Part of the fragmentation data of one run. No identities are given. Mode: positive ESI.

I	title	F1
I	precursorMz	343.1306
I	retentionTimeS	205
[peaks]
    [147.114, 3]
    [163.076, 8]
    [163.150, 4]
    [180.117, 4]
    [222.180, 3]
    [223.165, 4]
    [235.057, 3]
    [240.225, 3]
    [254.112, 4]
    [272.881, 3]
    [313.053, 3]
    [318.177, 4]
    [339.118, 4]
    [341.143, 5]
    [341.195, 4]
    [341.227, 5]
    [341.292, 3]
    [343.131, 100]

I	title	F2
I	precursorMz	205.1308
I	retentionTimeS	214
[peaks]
    [163.097, 9]
    [178.115, 15]
    [187.065, 9]
    [187.115, 9]
    [196.127, 6]
    [205.128, 100]

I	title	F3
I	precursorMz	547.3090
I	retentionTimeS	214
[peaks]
    [89.059, 1]
    [133.089, 1]
    [147.097, 1]
    [177.109, 1]
    [199.167, 1]
    [245.189, 1]
    [315.092, 1]
    [403.188, 1]
    [423.171, 1]
    [457.270, 1]
    [503.304, 1]
    [530.376, 1]
    [542.245, 1]
    [545.115, 1]
    [545.240, 1]
    [545.361, 17]
    [547.308, 100]

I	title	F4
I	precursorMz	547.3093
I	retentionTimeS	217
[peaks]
    [97.063, 2]
    [119.085, 3]
    [135.040, 2]
    [143.082, 2]
    [163.154, 2]
    [175.151, 2]
    [200.170, 2]
    [354.132, 2]
    [404.194, 3]
    [464.282, 2]
    [481.271, 2]
    [491.578, 3]
    [503.327, 2]
    [504.325, 3]
    [544.286, 3]
    [545.365, 100]
    [545.432, 2]
    [547.309, 61]

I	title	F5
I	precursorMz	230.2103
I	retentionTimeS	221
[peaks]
    [131.001, 6]
    [176.146, 4]
    [184.203, 17]
    [202.217, 56]
    [212.202, 16]
    [230.208, 100]

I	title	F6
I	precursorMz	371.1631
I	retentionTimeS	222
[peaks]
    [76.068, 2]
    [93.069, 3]
    [101.058, 3]
    [104.058, 3]
    [121.104, 4]
    [130.053, 3]
    [133.083, 2]
    [137.139, 3]
    [219.072, 3]
    [249.186, 4]
    [272.786, 5]
    [328.158, 2]
    [328.209, 4]
    [346.217, 10]
    [352.224, 4]
    [369.222, 4]
    [369.327, 4]
    [371.163, 100]

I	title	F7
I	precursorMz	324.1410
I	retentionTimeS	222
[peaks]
    [81.071, 35]
    [86.070, 9]
    [87.042, 12]
    [110.032, 18]
    [115.042, 12]
    [123.118, 35]
    [128.040, 10]
    [135.074, 11]
    [155.032, 69]
    [181.153, 10]
    [185.217, 11]
    [236.100, 10]
    [268.080, 13]
    [277.099, 13]
    [277.140, 100]
    [279.117, 10]
    [293.171, 10]
    [324.142, 74]

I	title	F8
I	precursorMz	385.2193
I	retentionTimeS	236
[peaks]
    [81.069, 1]
    [93.070, 1]
    [123.115, 1]
    [147.120, 1]
    [159.123, 1]
    [187.056, 1]
    [256.107, 1]
    [263.238, 1]
    [297.176, 1]
    [327.207, 1]
    [342.216, 2]
    [383.293, 1]
    [385.218, 100]

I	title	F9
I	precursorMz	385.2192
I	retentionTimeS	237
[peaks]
    [91.056, 1]
    [95.085, 2]
    [136.123, 1]
    [147.116, 1]
    [163.108, 1]
    [169.102, 1]
    [177.008, 1]
    [201.180, 1]
    [203.176, 1]
    [281.107, 1]
    [323.797, 1]
    [329.122, 1]
    [335.218, 1]
    [342.225, 1]
    [343.225, 1]
    [360.229, 1]
    [369.267, 1]
    [385.219, 100]

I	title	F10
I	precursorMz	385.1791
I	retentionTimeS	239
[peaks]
    [81.067, 5]
    [91.053, 4]
    [147.104, 3]
    [171.087, 4]
    [172.988, 5]
    [177.128, 4]
    [195.014, 9]
    [233.191, 12]
    [234.197, 5]
    [315.152, 6]
    [327.893, 4]
    [341.219, 4]
    [343.151, 7]
    [343.197, 5]
    [360.216, 8]
    [383.216, 8]
    [383.276, 9]
    [385.178, 100]

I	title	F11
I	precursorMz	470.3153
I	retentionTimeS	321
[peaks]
    [81.070, 6]
    [83.086, 4]
    [85.101, 3]
    [89.058, 7]
    [95.085, 2]
    [109.101, 3]
    [123.117, 2]
    [133.084, 6]
    [144.078, 4]
    [166.091, 4]
    [177.111, 2]
    [239.235, 4]
    [283.263, 100]
    [284.267, 18]

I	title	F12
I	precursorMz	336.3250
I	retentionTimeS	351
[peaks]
    [150.123, 18]
    [152.137, 6]
    [164.144, 2]
    [194.122, 10]
    [195.130, 11]
    [224.175, 100]
    [225.178, 8]
    [336.325, 86]

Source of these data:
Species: Homo sapiens
Acquired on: maXis
Study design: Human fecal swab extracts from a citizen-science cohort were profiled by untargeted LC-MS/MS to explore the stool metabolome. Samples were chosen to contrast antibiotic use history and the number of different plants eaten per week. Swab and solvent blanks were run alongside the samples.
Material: feces (swab extract)
Extract: 90% ethanol
Data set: AMG 500 09202016
